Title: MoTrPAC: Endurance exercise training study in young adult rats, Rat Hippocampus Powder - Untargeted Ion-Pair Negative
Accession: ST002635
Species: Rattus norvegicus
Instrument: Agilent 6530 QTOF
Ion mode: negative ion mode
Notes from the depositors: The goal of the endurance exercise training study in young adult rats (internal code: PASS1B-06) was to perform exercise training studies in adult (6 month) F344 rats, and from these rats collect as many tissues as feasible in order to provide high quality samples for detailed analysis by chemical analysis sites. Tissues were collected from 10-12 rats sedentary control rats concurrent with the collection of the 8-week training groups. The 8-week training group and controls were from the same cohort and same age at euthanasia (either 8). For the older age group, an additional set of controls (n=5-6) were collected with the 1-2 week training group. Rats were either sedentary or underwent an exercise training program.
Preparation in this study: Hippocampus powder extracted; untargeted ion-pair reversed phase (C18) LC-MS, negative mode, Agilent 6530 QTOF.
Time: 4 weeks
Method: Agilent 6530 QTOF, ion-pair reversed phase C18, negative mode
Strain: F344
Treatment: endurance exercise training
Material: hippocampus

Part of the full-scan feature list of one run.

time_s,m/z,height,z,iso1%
808,617.022,1.8e3,-,-
808,551.030,1.7e3,-,-
808,827.038,1.7e3,-,-
808,458.240,1.7e3,-,-
808,569.023,1.6e3,-,-
808,875.050,1.6e3,-,-
808,867.045,1.6e3,-,-
808,609.029,1.4e3,-,-
808,884.071,1.1e3,-,-
808,567.020,1.0e3,-,-
809,555.355,2.7e3,-,-
809,823.051,2.4e3,-,-
809,837.053,2.3e3,-,-
809,763.041,2.2e3,-,-
809,799.051,2.1e3,-,-
809,717.034,2.1e3,1,61
809,691.039,2.0e3,-,-
809,629.028,1.7e3,-,-
809,647.028,1.7e3,-,-
809,871.046,1.5e3,-,-
809,794.051,1.4e3,-,-
809,658.042,1.4e3,-,-
809,585.014,1.3e3,-,-
809,917.047,1.3e3,-,-
809,100.934,1.2e3,-,-
809,814.050,1.1e3,-,-
810,316.921,2.6e3,-,-
810,739.044,2.4e3,-,-
810,733.041,2.4e3,-,-
810,759.042,2.4e3,1,57
810,693.037,2.3e3,-,-
810,729.029,2.2e3,-,-
810,801.044,2.1e3,-,-
810,675.032,2.0e3,-,-
810,851.055,2.0e3,-,-
810,593.028,1.9e3,-,-
810,771.051,1.9e3,-,-
810,879.053,1.7e3,-,-
810,611.021,1.5e3,-,-
810,597.022,1.5e3,-,-
810,913.060,1.4e3,1,61
810,583.017,1.4e3,-,-
810,842.048,1.4e3,-,-
810,748.037,1.4e3,-,-
810,656.043,1.3e3,-,-
810,595.021,1.2e3,-,-
810,726.031,1.2e3,-,-
810,565.028,1.2e3,-,-
810,571.022,1.2e3,-,-
810,830.061,1.2e3,-,-
810,957.051,1.1e3,-,-
810,666.033,1.0e3,-,-
811,697.040,2.5e3,-,-
811,689.044,2.2e3,-,-
811,831.045,2.1e3,-,-
811,679.036,2.0e3,-,-
811,897.062,1.8e3,-,-
811,613.026,1.8e3,-,-
811,641.026,1.7e3,-,-
811,861.060,1.6e3,1,77
811,808.049,1.6e3,-,-
811,883.058,1.6e3,-,-
811,796.053,1.3e3,-,-
811,929.068,1.3e3,-,-
811,935.066,1.2e3,1,61
811,943.057,1.2e3,-,-
811,563.022,1.0e3,-,-
811,644.036,1.0e3,-,-
812,725.036,2.8e3,-,-
812,785.048,2.8e3,1,55
812,825.051,2.2e3,-,-
812,843.053,2.1e3,1,65
812,755.050,2.1e3,-,-
812,867.061,2.1e3,-,-
812,601.023,2.0e3,-,-
812,745.037,2.0e3,-,-
812,661.041,1.9e3,-,-
812,813.057,1.8e3,-,-
812,893.056,1.8e3,1,62
812,861.050,1.6e3,-,-
812,859.056,1.6e3,-,-
812,903.061,1.6e3,-,-
812,802.061,1.6e3,-,-
812,724.041,1.4e3,-,-
812,764.048,1.4e3,-,-
812,680.053,1.3e3,-,-
812,658.029,1.3e3,-,-
812,909.061,1.3e3,-,-
812,732.038,1.2e3,-,-
812,684.042,1.2e3,-,-
812,690.034,1.1e3,-,-
812,573.016,1.1e3,-,-
812,888.056,1.1e3,-,-
812,402.297,9.8e2,-,-
812,904.076,9.8e2,-,-
813,741.042,2.6e3,1,52
813,819.055,2.5e3,-,-
813,715.037,2.4e3,-,-
813,821.052,2.4e3,-,-
813,779.045,2.4e3,-,-
813,803.047,2.3e3,-,-
813,817.051,2.2e3,-,-
813,649.039,1.8e3,-,-
813,651.029,1.8e3,-,-
813,847.057,1.7e3,1,86
813,631.023,1.6e3,1,58
813,685.044,1.5e3,-,-
813,670.042,1.5e3,-,-
813,599.024,1.4e3,-,-
813,746.031,1.3e3,-,-
813,692.045,1.3e3,-,-
813,115.921,1.1e3,-,-
813,957.065,1.1e3,-,-
813,789.048,2.9e3,-,-
813,795.042,2.3e3,-,-
813,677.034,2.3e3,-,-
813,839.050,2.3e3,-,-
813,841.051,2.2e3,-,-
813,663.032,2.1e3,-,-
813,869.058,2.0e3,-,-
813,885.060,1.9e3,-,-
813,645.031,1.9e3,-,-
813,671.038,1.9e3,1,66
813,758.045,1.8e3,-,-
813,873.055,1.6e3,-,-
813,722.046,1.6e3,-,-
813,698.034,1.5e3,-,-
813,710.043,1.4e3,-,-
813,832.069,1.4e3,-,-
813,676.036,1.4e3,-,-
813,923.058,1.2e3,-,-
813,913.082,1.1e3,-,-
813,947.062,1.1e3,-,-
813,945.066,1.0e3,-,-
813,850.044,1.0e3,-,-
813,648.035,1.0e3,-,-
814,777.039,2.7e3,-,-
814,791.046,2.6e3,-,-
814,683.031,2.4e3,-,-
814,713.035,2.2e3,-,-
814,633.027,2.1e3,-,-
814,721.040,2.1e3,-,-
814,655.024,1.8e3,-,-
814,760.037,1.8e3,-,-
814,901.066,1.6e3,-,-
814,605.017,1.4e3,-,-
814,915.068,1.4e3,-,-
814,752.049,1.3e3,-,-
814,510.128,1.2e3,-,-
814,632.033,1.1e3,-,-
814,547.011,1.0e3,-,-
815,805.049,2.8e3,-,-
815,797.049,2.6e3,-,-
815,447.134,2.6e3,-,-
815,723.044,2.3e3,-,-
815,743.042,2.2e3,1,66
815,735.042,2.1e3,-,-
815,681.026,1.9e3,-,-
815,845.062,1.7e3,1,83
815,871.057,1.7e3,-,-
815,690.049,1.5e3,-,-
815,854.048,1.5e3,-,-
815,607.026,1.5e3,-,-
815,899.061,1.5e3,-,-
815,911.060,1.3e3,-,-
815,532.114,1.3e3,-,-
815,832.051,1.2e3,-,-
815,927.057,1.2e3,1,69
815,973.066,1.0e3,-,-
816,729.039,2.9e3,-,-
816,701.031,2.7e3,-,-
816,747.041,2.7e3,1,63
816,755.041,2.6e3,1,56
816,745.045,2.5e3,-,-
816,773.048,2.5e3,-,-
816,827.043,2.2e3,-,-
816,813.040,2.2e3,-,-
816,705.038,2.1e3,-,-
816,835.063,1.7e3,-,-
816,740.044,1.5e3,-,-
816,712.046,1.5e3,-,-
816,720.052,1.5e3,-,-
816,768.058,1.5e3,-,-
816,625.018,1.4e3,-,-
816,700.060,1.3e3,-,-
816,704.038,1.2e3,-,-
816,617.010,1.0e3,-,-
817,775.045,2.6e3,-,-
817,693.027,2.3e3,-,-
817,831.060,2.2e3,-,-
817,695.032,2.2e3,1,60
817,855.050,2.2e3,-,-
817,853.059,2.0e3,-,-
817,619.025,1.9e3,-,-
817,824.055,1.8e3,-,-
817,863.067,1.8e3,1,86
817,851.061,1.7e3,-,-
817,445.198,1.7e3,-,-
817,810.046,1.6e3,-,-
817,802.048,1.5e3,-,-
817,782.055,1.4e3,-,-
817,750.045,1.4e3,-,-
817,702.050,1.3e3,-,-
817,616.026,1.3e3,-,-
817,629.027,1.3e3,-,-
817,738.042,1.3e3,-,-
817,930.056,1.1e3,-,-
817,684.033,1.1e3,-,-
817,573.027,9.7e2,-,-
818,448.174,3.6e3,1,41
818,733.037,2.7e3,-,-
818,711.034,2.6e3,-,-
818,771.043,2.5e3,-,-
818,769.044,2.4e3,-,-
818,751.038,2.4e3,-,-
818,815.055,2.2e3,-,-
818,787.050,2.2e3,-,-
818,793.047,2.2e3,-,-
818,753.048,2.0e3,1,67
818,699.034,1.9e3,1,63
818,665.033,1.9e3,-,-
818,829.058,1.8e3,-,-
818,865.050,1.8e3,-,-
818,818.054,1.8e3,-,-
818,679.035,1.7e3,-,-
818,881.056,1.7e3,1,80
818,645.023,1.7e3,-,-
818,724.060,1.6e3,-,-
818,740.047,1.5e3,-,-
818,907.049,1.5e3,-,-
818,686.048,1.2e3,-,-
818,925.060,1.1e3,1,70
818,901.053,1.1e3,-,-
818,880.058,1.1e3,-,-
818,985.029,1.0e3,-,-
818,935.081,1.0e3,-,-
818,577.010,9.8e2,-,-
819,811.054,2.4e3,1,76
819,783.051,2.4e3,-,-
819,727.042,2.3e3,-,-
819,838.057,1.7e3,-,-
819,657.030,1.7e3,-,-
819,887.054,1.7e3,1,70
819,551.033,1.4e3,-,-
819,736.057,1.3e3,-,-
819,814.060,1.3e3,-,-
819,917.063,1.2e3,-,-
819,430.292,1.2e3,-,-
819,949.059,1.1e3,-,-
819,921.059,1.0e3,-,-
820,809.045,2.5e3,-,-
820,856.057,1.4e3,-,-
820,844.060,1.4e3,-,-
820,790.045,1.3e3,-,-
821,737.050,2.2e3,-,-
821,359.184,2.1e3,-,-
821,853.045,1.8e3,1,81
821,792.050,1.6e3,-,-
821,845.045,1.5e3,-,-
821,872.064,1.5e3,-,-
821,893.069,1.4e3,-,-
821,706.047,1.2e3,-,-
822,362.158,4.1e3,-,-
822,277.181,3.0e3,-,-
822,807.047,2.5e3,-,-
822,785.055,2.3e3,-,-
822,767.051,2.3e3,-,-
822,707.036,2.3e3,1,62
822,827.057,2.2e3,-,-
822,835.049,2.2e3,-,-
822,687.024,2.2e3,-,-
822,803.056,2.0e3,1,74
822,721.042,1.9e3,-,-
822,798.050,1.8e3,-,-
822,834.059,1.7e3,-,-
822,840.058,1.7e3,-,-
822,742.050,1.7e3,-,-
822,784.049,1.5e3,-,-
822,862.053,1.4e3,-,-
822,919.041,1.4e3,-,-
822,788.055,1.4e3,-,-
822,671.039,1.2e3,-,-
822,513.997,1.1e3,-,-
823,765.042,2.5e3,1,62
823,759.040,2.4e3,-,-
823,681.014,1.8e3,-,-
823,764.038,1.6e3,-,-
823,876.064,1.5e3,-,-
823,673.023,1.3e3,-,-
823,858.057,1.3e3,-,-
823,589.014,1.2e3,-,-
823,688.044,1.1e3,-,-
823,690.039,1.0e3,-,-
824,820.054,2.3e3,-,-
824,868.064,2.3e3,-,-
824,657.018,1.8e3,-,-
824,871.070,1.8e3,-,-
824,714.032,1.7e3,-,-
824,816.062,1.4e3,-,-
824,842.061,1.4e3,-,-
824,913.065,1.3e3,-,-
824,892.067,1.2e3,-,-
824,902.055,1.2e3,-,-
824,954.050,1.0e3,-,-
825,757.524,3.0e3,-,-
825,758.528,2.6e3,-,-
825,806.052,2.0e3,-,-
825,782.480,1.6e3,1,58
825,878.061,1.5e3,-,-
825,797.499,1.5e3,-,-
825,772.056,1.4e3,-,-
825,738.045,1.4e3,-,-
825,702.036,1.4e3,-,-
825,746.034,1.4e3,-,-
825,671.022,1.2e3,-,-
825,643.027,1.2e3,-,-
825,664.023,1.1e3,-,-
825,551.020,1.1e3,-,-
825,948.066,1.0e3,-,-
826,141.017,4.5e3,-,-
826,525.343,3.1e3,-,-
826,401.899,3.1e3,-,-
826,995.658,2.6e3,-,-
826,697.035,1.7e3,-,-
826,828.061,1.7e3,-,-
826,760.048,1.7e3,-,-
826,655.025,1.6e3,-,-
826,770.054,1.5e3,-,-
826,835.566,1.5e3,-,-
826,793.522,1.4e3,-,-
826,639.021,1.3e3,-,-
826,897.047,1.2e3,-,-
826,678.022,1.1e3,-,-
826,997.658,1.1e3,-,-
827,797.046,2.2e3,-,-
827,853.059,1.7e3,-,-
827,695.026,1.6e3,-,-
827,796.042,1.4e3,-,-
827,830.059,1.4e3,-,-
827,667.030,1.3e3,-,-
827,703.362,1.3e3,-,-
827,858.064,1.2e3,-,-
827,63.994,1.2e3,-,-
827,803.533,1.1e3,-,-
827,914.069,1.1e3,-,-
827,670.025,1.0e3,-,-
828,889.057,1.8e3,1,67
828,778.050,1.6e3,-,-
828,849.065,1.4e3,-,-
828,848.065,1.3e3,-,-
828,982.017,1.2e3,-,-
828,906.067,1.1e3,-,-
828,653.033,1.0e3,-,-
828,658.048,9.8e2,-,-
829,803.051,2.2e3,-,-
829,800.064,1.7e3,-,-
829,847.061,1.5e3,-,-
829,813.056,1.4e3,-,-
829,725.029,1.4e3,-,-
829,699.028,1.4e3,-,-
829,836.043,1.3e3,-,-
829,722.056,1.2e3,-,-
829,734.047,1.1e3,-,-
829,621.018,1.1e3,-,-
829,680.027,1.1e3,-,-
829,907.049,1.0e3,-,-
830,486.876,2.4e3,-,-
830,715.044,1.9e3,-,-
830,809.038,1.7e3,-,-
830,885.054,1.7e3,-,-
830,728.044,1.5e3,-,-
830,854.065,1.5e3,-,-
830,596.001,1.4e3,-,-
830,894.061,1.3e3,-,-
830,667.015,1.2e3,-,-
830,730.051,1.1e3,-,-
831,753.038,1.6e3,-,-
831,808.044,1.3e3,-,-
831,816.052,1.3e3,-,-
831,874.082,1.2e3,-,-
831,750.053,1.2e3,-,-
831,880.071,1.1e3,-,-
831,866.060,1.1e3,-,-
832,804.060,1.5e3,-,-
832,776.043,1.4e3,-,-
832,703.028,1.4e3,-,-
832,287.121,1.3e3,-,-
832,882.074,1.3e3,-,-
832,934.058,1.1e3,-,-
832,551.329,1.1e3,-,-
832,945.051,1.1e3,-,-
832,702.033,1.0e3,-,-
832,678.030,9.8e2,-,-
833,231.944,2.8e3,-,-
833,496.309,1.6e3,-,-
833,514.361,1.6e3,-,-
833,774.055,1.5e3,-,-
833,806.057,1.4e3,-,-
833,764.056,1.3e3,-,-
833,872.057,1.2e3,-,-
